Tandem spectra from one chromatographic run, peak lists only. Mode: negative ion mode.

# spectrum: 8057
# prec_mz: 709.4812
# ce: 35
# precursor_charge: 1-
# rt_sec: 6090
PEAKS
{279.195, 100}, {280.329, 19}, {447.246, 13}, {691.593, 6}, {692.533, 5}

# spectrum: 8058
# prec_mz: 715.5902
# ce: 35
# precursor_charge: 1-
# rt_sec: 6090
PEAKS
{461.359, 42}, {699.606, 100}

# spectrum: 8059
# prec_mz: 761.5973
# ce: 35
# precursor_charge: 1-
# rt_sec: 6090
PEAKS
{507.353, 46}, {508.344, 26}, {645.706, 7}, {658.826, 7}, {698.880, 8}, {699.851, 29}, {701.489, 12}, {703.743, 14}, {715.618, 8}, {716.908, 28},
{717.823, 43}, {725.543, 22}, {740.953, 26}, {742.962, 16}, {743.682, 100}, {744.582, 35}, {745.626, 24}, {746.525, 47}

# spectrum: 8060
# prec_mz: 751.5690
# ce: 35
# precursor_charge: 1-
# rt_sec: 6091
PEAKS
{649.747, 12}, {663.717, 14}, {683.349, 23}, {688.230, 12}, {690.040, 15}, {690.864, 15}, {691.599, 36}, {693.114, 21}, {704.871, 13}, {705.693, 13},
{706.794, 14}, {707.726, 17}, {715.436, 71}, {716.787, 11}, {730.949, 24}, {732.769, 50}, {733.686, 100}, {736.190, 15}

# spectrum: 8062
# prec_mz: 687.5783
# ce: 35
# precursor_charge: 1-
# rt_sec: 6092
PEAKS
{641.540, 10}, {642.684, 100}, {643.550, 5}, {644.647, 5}, {670.406, 15}, {671.813, 5}

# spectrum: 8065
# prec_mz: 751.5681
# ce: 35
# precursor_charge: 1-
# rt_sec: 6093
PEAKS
{635.346, 12}, {661.474, 14}, {670.921, 13}, {683.333, 25}, {688.933, 12}, {689.689, 13}, {691.719, 35}, {692.940, 11}, {693.672, 10}, {705.194, 12},
{707.567, 35}, {715.388, 64}, {716.783, 12}, {717.606, 25}, {730.793, 35}, {732.576, 76}, {733.662, 100}, {736.571, 19}

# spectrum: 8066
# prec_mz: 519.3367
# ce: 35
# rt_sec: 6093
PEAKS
{265.061, 15}, {463.455, 6}, {465.382, 5}, {475.263, 35}, {476.349, 11}, {501.400, 100}, {502.403, 32}, {503.315, 42}, {504.462, 14}

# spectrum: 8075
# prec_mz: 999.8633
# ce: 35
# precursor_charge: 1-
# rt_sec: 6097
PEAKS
{433.762, 13}, {535.571, 27}, {585.487, 11}, {745.306, 44}, {747.617, 21}, {788.690, 12}, {861.949, 38}, {885.829, 42}, {923.962, 13}, {931.961, 13},
{937.698, 11}, {952.958, 46}, {964.170, 49}, {976.739, 21}, {981.610, 100}, {982.491, 55}, {983.349, 13}, {999.870, 91}

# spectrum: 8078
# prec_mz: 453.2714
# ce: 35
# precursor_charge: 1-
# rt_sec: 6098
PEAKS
{391.436, 11}, {395.429, 10}, {407.282, 100}, {435.352, 26}

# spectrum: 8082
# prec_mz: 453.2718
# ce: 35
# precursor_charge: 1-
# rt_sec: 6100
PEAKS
{391.457, 15}, {395.446, 9}, {407.238, 100}, {409.493, 5}, {434.761, 6}, {435.500, 21}

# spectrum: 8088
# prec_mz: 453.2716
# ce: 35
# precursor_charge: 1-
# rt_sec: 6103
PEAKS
{391.455, 13}, {395.290, 6}, {407.333, 100}, {409.460, 8}, {435.307, 29}

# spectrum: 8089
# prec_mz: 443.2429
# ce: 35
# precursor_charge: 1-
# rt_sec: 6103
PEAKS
{271.294, 15}, {293.160, 11}, {297.199, 8}, {353.242, 10}, {355.352, 17}, {380.388, 35}, {382.431, 39}, {383.290, 26}, {385.239, 21}, {387.456, 38},
{389.451, 27}, {391.308, 8}, {396.398, 8}, {397.407, 15}, {399.389, 54}, {407.362, 49}, {413.391, 12}, {425.390, 100}

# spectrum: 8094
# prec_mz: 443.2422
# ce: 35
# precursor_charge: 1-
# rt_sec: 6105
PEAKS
{241.087, 10}, {293.092, 25}, {297.063, 9}, {338.812, 11}, {355.182, 15}, {369.335, 12}, {381.187, 24}, {382.337, 33}, {385.190, 13}, {387.387, 48},
{389.088, 9}, {396.485, 13}, {397.358, 12}, {398.717, 10}, {399.400, 40}, {407.410, 25}, {424.428, 51}, {425.321, 100}

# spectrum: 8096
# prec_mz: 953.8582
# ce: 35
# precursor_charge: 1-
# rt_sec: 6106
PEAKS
{699.542, 83}, {937.858, 100}

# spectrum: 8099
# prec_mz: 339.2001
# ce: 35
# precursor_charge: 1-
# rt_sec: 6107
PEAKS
{183.009, 96}, {184.011, 100}, {185.077, 4}, {197.020, 5}, {275.303, 19}, {277.233, 5}, {295.342, 18}, {321.312, 21}

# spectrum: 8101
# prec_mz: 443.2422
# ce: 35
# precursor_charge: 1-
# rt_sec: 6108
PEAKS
{293.174, 13}, {297.274, 7}, {325.137, 9}, {337.375, 6}, {339.123, 8}, {352.732, 5}, {380.324, 11}, {381.356, 10}, {382.862, 6}, {385.289, 11},
{389.316, 13}, {396.704, 7}, {397.365, 9}, {399.239, 30}, {407.114, 21}, {414.915, 10}, {424.343, 36}, {425.377, 100}

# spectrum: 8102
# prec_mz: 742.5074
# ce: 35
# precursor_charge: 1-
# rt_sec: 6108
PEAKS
{411.696, 5}, {412.304, 100}, {505.425, 10}, {506.296, 4}, {723.709, 5}, {724.565, 11}

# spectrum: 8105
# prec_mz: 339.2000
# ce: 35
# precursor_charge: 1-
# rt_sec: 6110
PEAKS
{182.935, 100}, {184.012, 94}, {197.099, 6}, {275.245, 15}, {295.359, 19}, {320.685, 6}, {321.359, 19}

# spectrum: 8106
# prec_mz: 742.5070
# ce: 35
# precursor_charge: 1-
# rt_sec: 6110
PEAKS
{412.233, 100}, {505.258, 10}, {506.342, 4}, {724.556, 11}

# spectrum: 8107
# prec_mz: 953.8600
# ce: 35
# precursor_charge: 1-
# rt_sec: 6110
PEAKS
{699.657, 91}, {937.181, 11}, {937.848, 100}

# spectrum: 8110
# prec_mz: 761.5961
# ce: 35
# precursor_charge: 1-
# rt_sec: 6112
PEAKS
{506.748, 7}, {507.404, 40}, {508.321, 16}, {535.512, 7}, {634.667, 7}, {676.033, 9}, {699.588, 21}, {701.496, 14}, {703.678, 14}, {715.735, 16},
{717.289, 24}, {717.976, 16}, {725.183, 11}, {731.556, 7}, {743.634, 100}, {744.970, 19}, {745.597, 20}, {746.607, 28}

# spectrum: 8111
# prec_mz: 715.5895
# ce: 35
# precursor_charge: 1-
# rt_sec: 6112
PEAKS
{461.329, 43}, {699.622, 100}

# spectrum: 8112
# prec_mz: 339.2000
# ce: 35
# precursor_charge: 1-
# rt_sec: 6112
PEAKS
{183.006, 100}, {183.960, 96}, {197.062, 6}, {277.299, 5}, {279.267, 6}, {321.348, 19}

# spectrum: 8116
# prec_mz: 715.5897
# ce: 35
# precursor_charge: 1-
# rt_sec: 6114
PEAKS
{461.433, 41}, {699.693, 100}

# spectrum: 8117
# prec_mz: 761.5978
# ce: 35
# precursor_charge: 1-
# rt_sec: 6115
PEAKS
{507.302, 32}, {508.383, 9}, {549.576, 5}, {657.182, 4}, {675.941, 4}, {699.642, 12}, {701.153, 5}, {701.756, 7}, {703.819, 5}, {715.327, 15},
{717.605, 26}, {740.928, 7}, {742.565, 5}, {743.658, 49}, {744.821, 15}, {745.647, 10}, {746.592, 7}, {761.599, 100}

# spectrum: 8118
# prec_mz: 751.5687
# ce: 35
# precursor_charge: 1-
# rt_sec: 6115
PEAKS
{465.494, 10}, {507.370, 10}, {661.663, 10}, {663.712, 19}, {667.084, 11}, {683.330, 15}, {689.418, 27}, {690.437, 14}, {691.600, 45}, {692.603, 13},
{693.451, 15}, {705.662, 33}, {707.304, 21}, {708.021, 15}, {715.477, 80}, {731.038, 37}, {732.799, 83}, {733.764, 100}

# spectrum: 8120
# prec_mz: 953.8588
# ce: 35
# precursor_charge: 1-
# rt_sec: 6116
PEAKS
{699.731, 31}, {700.738, 62}, {938.312, 12}, {938.947, 100}

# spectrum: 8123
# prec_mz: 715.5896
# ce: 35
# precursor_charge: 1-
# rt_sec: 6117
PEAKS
{461.348, 46}, {699.599, 100}

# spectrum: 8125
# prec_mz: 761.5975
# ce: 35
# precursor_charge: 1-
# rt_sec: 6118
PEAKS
{507.166, 33}, {508.289, 19}, {591.639, 6}, {673.893, 7}, {681.759, 12}, {699.755, 21}, {701.518, 9}, {703.554, 9}, {715.500, 26}, {716.761, 20},
{717.676, 27}, {719.787, 8}, {725.550, 21}, {740.815, 13}, {743.625, 100}, {744.658, 31}, {745.725, 37}, {746.597, 28}

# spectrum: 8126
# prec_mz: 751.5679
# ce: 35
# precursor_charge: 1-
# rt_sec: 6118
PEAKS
{479.529, 10}, {579.649, 11}, {647.873, 13}, {662.682, 11}, {663.638, 15}, {683.501, 20}, {689.644, 20}, {690.622, 22}, {691.732, 28}, {692.878, 22},
{693.611, 16}, {706.815, 16}, {707.621, 23}, {715.266, 52}, {715.879, 21}, {730.950, 22}, {732.772, 100}, {733.688, 95}

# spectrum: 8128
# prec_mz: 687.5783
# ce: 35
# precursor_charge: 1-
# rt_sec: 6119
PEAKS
{620.135, 5}, {642.534, 100}, {644.463, 5}, {670.312, 20}, {671.644, 4}, {672.753, 5}

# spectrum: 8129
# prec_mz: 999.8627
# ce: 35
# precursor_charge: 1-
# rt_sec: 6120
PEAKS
{411.247, 8}, {513.083, 12}, {578.631, 14}, {709.476, 6}, {729.262, 7}, {765.293, 5}, {852.161, 8}, {869.537, 8}, {918.297, 9}, {925.075, 7},
{927.298, 6}, {939.842, 10}, {956.594, 14}, {966.278, 8}, {981.461, 100}, {982.582, 85}, {983.918, 16}

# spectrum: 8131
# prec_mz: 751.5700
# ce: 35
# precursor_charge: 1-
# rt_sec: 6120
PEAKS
{549.500, 19}, {688.602, 16}, {689.578, 23}, {691.000, 31}, {691.708, 34}, {692.756, 29}, {693.849, 17}, {705.602, 30}, {706.610, 24}, {707.727, 18},
{715.357, 73}, {716.807, 17}, {717.720, 15}, {730.788, 28}, {732.728, 89}, {733.627, 100}, {735.023, 16}, {736.567, 15}

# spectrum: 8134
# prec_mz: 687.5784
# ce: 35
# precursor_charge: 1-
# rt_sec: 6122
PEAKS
{641.624, 100}, {669.588, 5}

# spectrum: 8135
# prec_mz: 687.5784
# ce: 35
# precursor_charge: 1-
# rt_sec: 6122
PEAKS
{540.753, 4}, {614.742, 5}, {620.388, 7}, {627.462, 6}, {633.913, 5}, {642.178, 36}, {642.783, 100}, {643.896, 9}, {644.806, 13}, {650.465, 4},
{670.315, 17}, {671.558, 8}, {672.518, 8}

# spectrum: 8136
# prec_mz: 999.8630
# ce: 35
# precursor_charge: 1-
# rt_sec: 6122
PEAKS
{299.022, 4}, {668.379, 6}, {777.357, 22}, {800.660, 5}, {855.314, 16}, {896.678, 18}, {913.228, 12}, {914.424, 4}, {939.056, 30}, {945.507, 9},
{952.914, 15}, {963.521, 13}, {979.895, 11}, {981.607, 72}, {982.606, 100}, {983.941, 10}, {994.973, 11}

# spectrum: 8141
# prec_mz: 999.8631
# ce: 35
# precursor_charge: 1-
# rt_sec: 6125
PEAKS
{573.267, 8}, {749.674, 4}, {829.577, 14}, {870.403, 6}, {913.627, 7}, {939.969, 23}, {956.492, 5}, {960.267, 8}, {968.859, 5}, {979.945, 16},
{981.355, 78}, {982.574, 100}

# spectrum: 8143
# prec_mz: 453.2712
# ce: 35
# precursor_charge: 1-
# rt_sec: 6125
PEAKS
{395.372, 5}, {407.335, 100}, {409.446, 6}, {434.816, 5}, {435.436, 18}

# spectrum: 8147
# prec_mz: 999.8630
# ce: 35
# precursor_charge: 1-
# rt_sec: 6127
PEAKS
{497.599, 6}, {614.538, 13}, {718.746, 16}, {756.253, 23}, {805.242, 5}, {868.752, 16}, {886.387, 7}, {903.496, 20}, {910.622, 12}, {921.404, 15},
{925.363, 13}, {928.475, 15}, {932.967, 9}, {942.058, 15}, {956.794, 19}, {964.899, 14}, {982.472, 100}, {983.634, 64}

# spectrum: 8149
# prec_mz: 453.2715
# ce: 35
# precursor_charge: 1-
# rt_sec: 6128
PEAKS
{391.439, 9}, {407.319, 100}, {409.470, 5}, {434.775, 5}, {435.420, 13}

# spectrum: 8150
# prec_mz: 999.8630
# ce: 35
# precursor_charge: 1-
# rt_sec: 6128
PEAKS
{507.257, 16}, {553.326, 8}, {561.449, 8}, {617.508, 9}, {641.482, 8}, {671.154, 15}, {671.860, 11}, {679.262, 10}, {715.723, 14}, {755.924, 42},
{927.707, 19}, {940.252, 19}, {941.650, 18}, {943.988, 7}, {957.765, 68}, {983.475, 100}, {984.680, 33}, {986.787, 12}

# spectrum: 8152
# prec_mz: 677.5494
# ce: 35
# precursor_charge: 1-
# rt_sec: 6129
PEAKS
{517.446, 6}, {571.470, 7}, {579.427, 10}, {593.165, 7}, {605.217, 7}, {612.995, 16}, {614.735, 16}, {615.605, 36}, {616.590, 7}, {617.589, 6},
{619.701, 9}, {631.599, 26}, {632.628, 15}, {633.514, 59}, {638.703, 9}, {641.486, 25}, {659.131, 45}, {659.751, 100}

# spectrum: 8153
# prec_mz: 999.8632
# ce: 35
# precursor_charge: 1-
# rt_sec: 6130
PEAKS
{391.224, 7}, {613.359, 6}, {631.166, 9}, {656.819, 7}, {745.330, 8}, {833.388, 17}, {848.995, 12}, {858.410, 5}, {881.932, 8}, {887.217, 6},
{908.715, 7}, {942.405, 9}, {956.279, 6}, {964.329, 6}, {965.392, 7}, {982.506, 100}, {983.471, 76}, {990.519, 5}

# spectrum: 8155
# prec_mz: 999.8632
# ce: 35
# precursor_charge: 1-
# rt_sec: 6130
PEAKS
{489.709, 12}, {505.425, 16}, {609.733, 30}, {621.510, 24}, {648.020, 12}, {681.261, 14}, {751.694, 11}, {816.090, 22}, {854.054, 45}, {871.274, 9},
{897.723, 27}, {899.586, 32}, {901.979, 12}, {915.699, 15}, {941.676, 46}, {958.205, 21}, {983.507, 73}, {984.352, 100}

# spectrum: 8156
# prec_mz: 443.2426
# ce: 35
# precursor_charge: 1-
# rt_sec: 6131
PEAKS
{213.140, 9}, {292.940, 35}, {327.245, 10}, {345.380, 9}, {355.268, 15}, {380.409, 20}, {382.467, 24}, {383.327, 32}, {385.116, 10}, {387.440, 54},
{389.301, 21}, {397.419, 22}, {398.728, 14}, {399.472, 40}, {407.405, 41}, {409.390, 10}, {424.413, 37}, {425.316, 100}

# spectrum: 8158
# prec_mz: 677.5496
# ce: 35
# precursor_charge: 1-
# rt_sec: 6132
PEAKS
{547.680, 5}, {579.289, 8}, {587.442, 8}, {589.357, 7}, {604.366, 4}, {613.078, 15}, {615.640, 56}, {617.275, 29}, {619.780, 12}, {631.837, 16},
{632.759, 27}, {633.705, 53}, {641.451, 22}, {658.811, 28}, {659.656, 100}

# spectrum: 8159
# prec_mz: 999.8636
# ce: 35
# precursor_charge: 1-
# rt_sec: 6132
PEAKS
{460.101, 7}, {733.668, 10}, {764.498, 6}, {784.484, 10}, {789.702, 4}, {926.178, 8}, {957.365, 7}, {977.256, 9}, {982.443, 100}, {983.438, 65},
{992.715, 6}

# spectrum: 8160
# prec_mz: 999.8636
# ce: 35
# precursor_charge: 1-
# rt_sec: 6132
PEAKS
{429.105, 6}, {619.579, 22}, {632.127, 4}, {643.522, 9}, {683.214, 5}, {685.619, 16}, {747.469, 11}, {755.670, 10}, {805.211, 8}, {881.800, 12},
{901.848, 6}, {916.011, 17}, {958.054, 6}, {967.805, 5}, {981.932, 7}, {983.430, 100}, {984.249, 57}, {996.563, 8}

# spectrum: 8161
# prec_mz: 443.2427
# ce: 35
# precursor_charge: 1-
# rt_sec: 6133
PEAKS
{255.257, 17}, {293.084, 49}, {297.314, 9}, {339.374, 13}, {341.174, 15}, {353.201, 8}, {355.366, 13}, {381.405, 27}, {383.335, 37}, {385.262, 9},
{387.263, 62}, {389.448, 11}, {397.349, 15}, {399.276, 60}, {407.128, 37}, {409.476, 20}, {424.401, 30}, {425.403, 100}

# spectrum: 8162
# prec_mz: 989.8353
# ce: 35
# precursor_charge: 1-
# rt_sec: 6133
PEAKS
{479.683, 33}, {632.610, 31}, {675.739, 77}, {717.235, 18}, {737.398, 14}, {742.589, 16}, {773.402, 56}, {883.901, 29}, {888.754, 43}, {937.890, 64},
{943.527, 41}, {962.842, 100}, {972.169, 86}

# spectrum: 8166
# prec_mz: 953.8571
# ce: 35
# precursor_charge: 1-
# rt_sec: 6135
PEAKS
{699.599, 79}, {937.891, 100}

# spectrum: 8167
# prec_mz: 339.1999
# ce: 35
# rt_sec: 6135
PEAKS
{182.930, 100}, {184.042, 100}, {275.257, 11}, {279.305, 5}, {295.352, 22}, {321.237, 23}

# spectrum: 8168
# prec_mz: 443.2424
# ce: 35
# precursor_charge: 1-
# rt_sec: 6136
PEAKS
{287.295, 5}, {293.095, 14}, {329.030, 5}, {355.277, 5}, {371.106, 10}, {375.101, 5}, {380.872, 10}, {383.345, 16}, {385.105, 9}, {387.343, 31},
{389.121, 5}, {399.321, 27}, {407.392, 39}, {409.464, 7}, {415.254, 8}, {422.866, 5}, {424.187, 23}, {425.409, 100}

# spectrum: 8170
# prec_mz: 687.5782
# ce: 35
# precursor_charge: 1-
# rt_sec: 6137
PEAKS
{435.457, 8}, {493.696, 6}, {535.446, 7}, {549.678, 8}, {604.882, 9}, {609.876, 11}, {621.620, 10}, {627.662, 16}, {629.445, 34}, {630.941, 5},
{631.746, 11}, {643.632, 84}, {645.600, 56}, {653.527, 11}, {669.021, 13}, {671.668, 100}, {672.600, 5}, {673.773, 8}

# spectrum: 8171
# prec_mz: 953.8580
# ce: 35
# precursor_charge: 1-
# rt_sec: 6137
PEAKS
{699.592, 88}, {937.805, 100}

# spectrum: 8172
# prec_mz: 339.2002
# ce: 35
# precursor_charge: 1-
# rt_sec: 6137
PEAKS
{183.003, 95}, {184.040, 100}, {239.169, 4}, {275.340, 15}, {295.253, 17}, {321.253, 24}

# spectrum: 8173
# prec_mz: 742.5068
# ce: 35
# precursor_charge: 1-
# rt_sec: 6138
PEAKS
{412.269, 100}, {724.633, 11}

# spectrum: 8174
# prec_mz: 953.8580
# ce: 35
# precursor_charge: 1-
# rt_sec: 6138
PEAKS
{699.694, 23}, {700.605, 63}, {938.206, 9}, {938.827, 100}

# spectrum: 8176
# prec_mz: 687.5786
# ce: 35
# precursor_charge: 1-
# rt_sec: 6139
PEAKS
{537.050, 15}, {591.516, 12}, {605.139, 23}, {609.318, 8}, {615.307, 8}, {621.664, 13}, {627.938, 8}, {629.466, 16}, {642.046, 8}, {642.875, 22},
{643.705, 86}, {645.617, 65}, {649.062, 11}, {653.529, 19}, {669.051, 7}, {671.602, 100}, {672.599, 9}, {673.805, 10}

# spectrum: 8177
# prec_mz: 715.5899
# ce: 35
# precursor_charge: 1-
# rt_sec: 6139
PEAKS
{461.339, 39}, {699.606, 100}

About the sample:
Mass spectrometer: LTQ-FT (Thermo Fisher Scientific)
Sample: a blank or control run
Study: LC-MS analysis of parsley
Repository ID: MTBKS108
